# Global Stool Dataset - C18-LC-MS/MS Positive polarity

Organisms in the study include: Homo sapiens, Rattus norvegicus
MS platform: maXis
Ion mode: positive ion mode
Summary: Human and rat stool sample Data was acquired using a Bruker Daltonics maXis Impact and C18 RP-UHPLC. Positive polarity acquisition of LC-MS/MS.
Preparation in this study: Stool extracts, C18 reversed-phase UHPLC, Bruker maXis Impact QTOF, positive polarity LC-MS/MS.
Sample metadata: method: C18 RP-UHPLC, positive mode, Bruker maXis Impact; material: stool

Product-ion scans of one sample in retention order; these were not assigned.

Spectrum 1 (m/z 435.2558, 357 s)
• (130.0640 13%)
• (151.1210 41%)
• (179.1174 10%)
• (180.1009 13%)
• (207.1112 100%)
• (229.1543 11%)
• (237.1619 9%)
• (363.2646 11%)
• (381.2770 17%)
• (414.3344 10%)

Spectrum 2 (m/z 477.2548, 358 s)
• (158.0580 14%)
• (212.0686 10%)
• (219.0735 17%)
• (284.1999 13%)
• (285.1947 43%)
• (310.1760 13%)
• (328.1879 12%)
• (345.2141 100%)
• (346.2173 20%)
• (380.3296 22%)

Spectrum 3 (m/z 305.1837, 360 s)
• (120.0811 14%)
• (121.0866 26%)
• (124.0756 20%)
• (125.0830 16%)
• (136.0726 32%)
• (138.0904 18%)
• (164.0715 35%)
• (180.0998 100%)
• (229.1655 13%)
• (244.1469 13%)

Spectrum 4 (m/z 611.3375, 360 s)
• (180.1005 100%)
• (181.1041 13%)
• (182.0802 4%)
• (303.1674 25%)
• (304.1720 4%)
• (305.1796 3%)
• (484.2404 5%)

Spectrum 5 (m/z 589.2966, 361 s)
• (344.1698 9%)
• (390.1784 7%)
• (450.1986 27%)
• (451.2014 6%)
• (464.2135 63%)
• (465.2214 100%)
• (466.2260 42%)
• (467.2315 9%)
• (468.2424 14%)
• (589.2960 23%)

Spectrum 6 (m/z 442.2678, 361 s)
• (109.0613 10%)
• (137.0589 39%)
• (142.0251 100%)
• (147.1156 9%)
• (168.1006 14%)
• (180.0993 14%)
• (250.1398 11%)
• (267.1692 14%)
• (283.2404 8%)
• (345.1818 14%)

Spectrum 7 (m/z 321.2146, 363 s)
• (126.0888 7%)
• (134.0979 7%)
• (136.1110 100%)
• (137.1145 10%)
• (150.1267 5%)
• (178.1213 14%)
• (194.1164 5%)
• (196.1313 86%)
• (197.1347 10%)
• (261.1920 10%)

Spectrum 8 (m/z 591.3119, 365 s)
• (299.1352 49%)
• (300.1391 10%)
• (344.1683 16%)
• (345.1776 10%)
• (464.2137 12%)
• (466.2294 100%)
• (467.2334 30%)
• (468.2430 22%)
• (470.2601 19%)
• (591.3126 27%)

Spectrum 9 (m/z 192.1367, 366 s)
• (91.0527 39%)
• (103.0720 9%)
• (105.0693 15%)
• (107.0502 26%)
• (118.0634 11%)
• (119.0482 100%)
• (130.0670 15%)
• (135.0404 27%)
• (136.0301 10%)
• (192.1364 21%)

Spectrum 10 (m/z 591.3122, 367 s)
• (180.0997 7%)
• (299.1366 48%)
• (299.1715 6%)
• (300.1394 8%)
• (345.1783 13%)
• (466.2297 100%)
• (467.2332 33%)
• (468.2382 8%)
• (470.2595 18%)
• (591.3119 24%)

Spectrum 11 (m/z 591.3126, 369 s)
• (299.1364 46%)
• (300.1386 10%)
• (344.1692 8%)
• (345.1769 20%)
• (464.2133 8%)
• (466.2298 100%)
• (467.2323 33%)
• (468.2378 8%)
• (470.2603 27%)
• (591.3114 25%)

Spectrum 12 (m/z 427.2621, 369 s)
• (133.0616 20%)
• (133.0978 21%)
• (137.0568 22%)
• (147.1159 18%)
• (168.1002 38%)
• (174.0898 18%)
• (180.1013 58%)
• (302.1386 23%)
• (409.2189 17%)
• (427.2630 100%)
